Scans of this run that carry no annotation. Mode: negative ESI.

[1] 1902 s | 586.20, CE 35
563.08 = 12
554.00 = 100
542.24 = 11
540.82 = 33
539.67 = 13
538.65 = 13
526.60 = 10
516.54 = 8
367.12 = 24
321.96 = 7

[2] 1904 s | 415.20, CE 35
369.07 = 22
347.95 = 66
346.87 = 10
303.98 = 100
282.99 = 6
278.83 = 6
274.94 = 17
224.94 = 14
206.98 = 96
178.93 = 36

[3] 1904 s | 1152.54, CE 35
1106.28 = 100
1105.42 = 60
1104.22 = 65

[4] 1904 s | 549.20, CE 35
388.13 = 18
387.13 = 100

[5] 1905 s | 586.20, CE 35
554.08 = 100
542.90 = 13
541.04 = 45
539.92 = 29
539.05 = 31
526.60 = 10
516.60 = 22
500.65 = 10
367.17 = 26
322.11 = 9

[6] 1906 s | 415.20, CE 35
369.85 = 8
368.88 = 25
347.96 = 69
304.10 = 100
283.07 = 16
278.87 = 7
274.96 = 18
224.97 = 21
206.98 = 95
178.90 = 49

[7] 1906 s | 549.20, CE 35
388.07 = 18
387.08 = 100

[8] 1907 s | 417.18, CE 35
372.91 = 12
349.94 = 12
348.86 = 98
347.83 = 79
305.12 = 19
303.99 = 100
274.82 = 19
208.03 = 9
206.99 = 96
178.97 = 12

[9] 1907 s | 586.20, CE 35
554.09 = 100
549.20 = 10
542.19 = 17
541.20 = 26
540.39 = 16
539.40 = 35
516.90 = 10
368.21 = 10
367.23 = 28
322.05 = 9

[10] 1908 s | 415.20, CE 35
369.87 = 14
368.98 = 31
347.79 = 59
304.10 = 100
283.07 = 20
278.86 = 11
275.00 = 11
224.83 = 21
206.98 = 97
178.99 = 60

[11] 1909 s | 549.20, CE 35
504.76 = 8
502.89 = 6
501.83 = 4
388.14 = 20
387.13 = 100

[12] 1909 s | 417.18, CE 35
369.86 = 12
349.79 = 13
348.84 = 100
347.78 = 60
305.02 = 17
304.03 = 74
274.88 = 15
208.00 = 12
206.99 = 89
178.96 = 14

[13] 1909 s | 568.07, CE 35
522.81 = 8
521.71 = 11
520.86 = 7
500.85 = 7
499.22 = 6
347.78 = 100
304.12 = 19
207.00 = 23

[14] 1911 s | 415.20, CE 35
368.97 = 29
368.31 = 9
347.90 = 65
304.11 = 81
283.03 = 29
274.91 = 16
224.95 = 27
207.04 = 100
178.90 = 61
160.92 = 10

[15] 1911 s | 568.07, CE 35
522.79 = 6
521.65 = 12
520.80 = 7
508.66 = 5
500.86 = 10
499.93 = 5
347.86 = 100
304.16 = 11
218.85 = 5
207.01 = 21

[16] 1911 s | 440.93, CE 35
394.94 = 8
372.77 = 18
288.81 = 9
286.84 = 11
221.85 = 8
220.85 = 98
219.89 = 18
218.85 = 100
162.87 = 9
160.77 = 17

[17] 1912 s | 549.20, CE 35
504.91 = 10
504.05 = 8
502.90 = 12
501.98 = 6
480.97 = 6
480.20 = 5
388.19 = 19
387.12 = 100
324.23 = 5

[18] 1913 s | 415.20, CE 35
369.89 = 9
368.95 = 41
347.94 = 73
304.08 = 94
283.06 = 28
274.82 = 16
224.87 = 31
207.04 = 100
178.96 = 74
161.03 = 7

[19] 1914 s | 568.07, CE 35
524.93 = 5
521.90 = 11
521.19 = 4
520.54 = 9
508.60 = 4
500.80 = 9
348.84 = 5
347.77 = 100
304.04 = 15
206.92 = 19

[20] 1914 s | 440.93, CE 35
396.83 = 6
394.78 = 9
372.80 = 21
371.77 = 7
286.86 = 15
220.90 = 94
219.96 = 18
218.90 = 100
162.94 = 8
160.94 = 12

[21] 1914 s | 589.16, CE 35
544.75 = 12
543.76 = 21
542.83 = 13
541.88 = 13
531.93 = 43
522.79 = 20
448.81 = 37
304.10 = 39
218.82 = 100
206.97 = 35

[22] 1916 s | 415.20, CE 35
369.99 = 10
368.94 = 30
347.83 = 67
346.85 = 9
304.04 = 94
283.10 = 25
274.80 = 18
224.90 = 21
206.98 = 100
179.02 = 49

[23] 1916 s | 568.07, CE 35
522.91 = 4
521.93 = 7
520.92 = 9
520.03 = 7
508.69 = 4
500.81 = 6
347.85 = 100
304.06 = 13
218.92 = 5
206.98 = 18

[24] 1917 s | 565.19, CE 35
521.01 = 11
519.93 = 9
518.61 = 100
517.85 = 27
496.67 = 10
495.70 = 6
428.78 = 9
385.02 = 6
271.00 = 6
179.00 = 35

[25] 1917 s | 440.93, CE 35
394.84 = 9
372.77 = 22
371.51 = 7
288.85 = 10
286.86 = 10
220.95 = 81
219.83 = 14
218.77 = 100
162.96 = 8
160.95 = 14

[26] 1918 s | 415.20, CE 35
369.97 = 11
368.93 = 18
347.87 = 77
346.72 = 8
304.11 = 100
283.03 = 17
274.82 = 19
224.95 = 12
206.98 = 95
179.01 = 38

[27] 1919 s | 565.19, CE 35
521.20 = 5
519.47 = 5
518.55 = 100
517.77 = 13
506.55 = 4
497.83 = 4
496.73 = 6
178.96 = 23

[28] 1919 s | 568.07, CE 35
522.87 = 7
521.70 = 8
520.88 = 8
520.03 = 10
519.14 = 4
500.94 = 13
498.87 = 4
347.92 = 100
303.99 = 12
207.01 = 20

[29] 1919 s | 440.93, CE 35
396.67 = 9
393.95 = 6
373.88 = 6
372.72 = 18
286.75 = 11
220.83 = 91
219.98 = 15
218.88 = 100
162.90 = 7
160.97 = 13

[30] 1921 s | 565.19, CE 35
518.60 = 100
517.91 = 19
495.47 = 5
339.09 = 4
179.01 = 25

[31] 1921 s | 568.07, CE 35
523.03 = 6
521.90 = 5
520.72 = 15
519.59 = 17
508.67 = 6
500.68 = 12
347.84 = 100
303.97 = 17
218.92 = 5
207.02 = 17

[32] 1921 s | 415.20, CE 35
379.79 = 6
368.93 = 9
347.83 = 81
304.04 = 97
282.96 = 5
278.89 = 7
274.91 = 15
225.04 = 5
206.93 = 100
179.01 = 14

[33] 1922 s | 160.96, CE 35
160.96 = 100
142.93 = 15
131.06 = 14
124.86 = 52
114.99 = 11
112.93 = 26
101.08 = 5
96.88 = 5
89.05 = 10
70.85 = 4

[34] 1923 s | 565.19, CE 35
519.78 = 7
518.60 = 100
517.82 = 13
496.84 = 4
339.17 = 6
178.90 = 33

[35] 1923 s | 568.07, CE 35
522.84 = 7
521.94 = 6
520.84 = 18
520.12 = 9
519.42 = 15
500.91 = 13
347.85 = 100
304.12 = 18
207.09 = 17
178.93 = 5

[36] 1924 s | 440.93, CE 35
396.74 = 6
394.80 = 13
372.80 = 19
288.97 = 9
286.90 = 13
221.02 = 94
220.00 = 18
218.96 = 100
162.96 = 10
160.92 = 10

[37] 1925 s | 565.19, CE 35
519.71 = 5
518.63 = 100
517.71 = 6
339.21 = 4
178.87 = 28

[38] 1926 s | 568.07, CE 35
522.98 = 9
521.85 = 11
520.71 = 33
519.61 = 18
500.83 = 6
500.05 = 4
347.84 = 100
304.11 = 24
206.95 = 20

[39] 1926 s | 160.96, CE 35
160.97 = 100
143.00 = 8
132.86 = 9
130.96 = 28
125.86 = 14
124.97 = 57
113.76 = 6
112.77 = 29
100.97 = 8
58.91 = 7

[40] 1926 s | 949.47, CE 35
931.27 = 7
788.43 = 11
787.33 = 23
755.02 = 7
751.37 = 6
743.10 = 11
742.11 = 37
741.07 = 100
724.01 = 5
723.03 = 15

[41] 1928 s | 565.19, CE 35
518.58 = 100
517.87 = 20
339.20 = 6
178.97 = 27

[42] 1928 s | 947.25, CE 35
755.14 = 8
742.19 = 25
741.12 = 100
723.02 = 15

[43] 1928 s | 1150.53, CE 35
1104.19 = 100

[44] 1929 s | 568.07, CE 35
522.00 = 10
520.72 = 20
519.79 = 14
519.18 = 15
500.70 = 6
347.81 = 100
304.07 = 13
207.04 = 21

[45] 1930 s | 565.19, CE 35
518.59 = 100
517.89 = 8
517.24 = 4
339.03 = 4
178.95 = 35

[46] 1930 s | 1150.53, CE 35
1104.21 = 100

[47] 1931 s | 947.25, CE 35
755.12 = 7
742.06 = 35
741.10 = 100
724.02 = 6
723.07 = 18

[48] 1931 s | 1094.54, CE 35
1048.38 = 100
1047.78 = 13

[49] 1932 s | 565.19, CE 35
521.23 = 6
518.68 = 100
517.97 = 20
178.94 = 28

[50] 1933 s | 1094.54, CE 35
1048.22 = 100

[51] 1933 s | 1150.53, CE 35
1104.26 = 100

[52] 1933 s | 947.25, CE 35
755.10 = 6
742.13 = 31
741.08 = 100
724.01 = 6
723.06 = 15

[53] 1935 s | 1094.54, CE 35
1048.24 = 100

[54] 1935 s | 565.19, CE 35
521.11 = 9
518.59 = 100
517.87 = 8
517.17 = 5
339.18 = 6
179.00 = 26

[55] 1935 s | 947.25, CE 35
755.11 = 5
742.15 = 30
741.10 = 100
724.06 = 5
723.05 = 14

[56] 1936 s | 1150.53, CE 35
1104.24 = 100

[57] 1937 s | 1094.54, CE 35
1048.27 = 100

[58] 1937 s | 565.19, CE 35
522.17 = 5
521.06 = 9
518.64 = 100
517.53 = 9
322.94 = 5
178.98 = 32

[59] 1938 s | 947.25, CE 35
755.11 = 6
742.04 = 30
741.07 = 100
724.04 = 5
723.06 = 16

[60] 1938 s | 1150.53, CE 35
1104.42 = 100
1103.81 = 28
1102.30 = 4

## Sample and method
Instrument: Thermo Scientific LTQ FT
Accession: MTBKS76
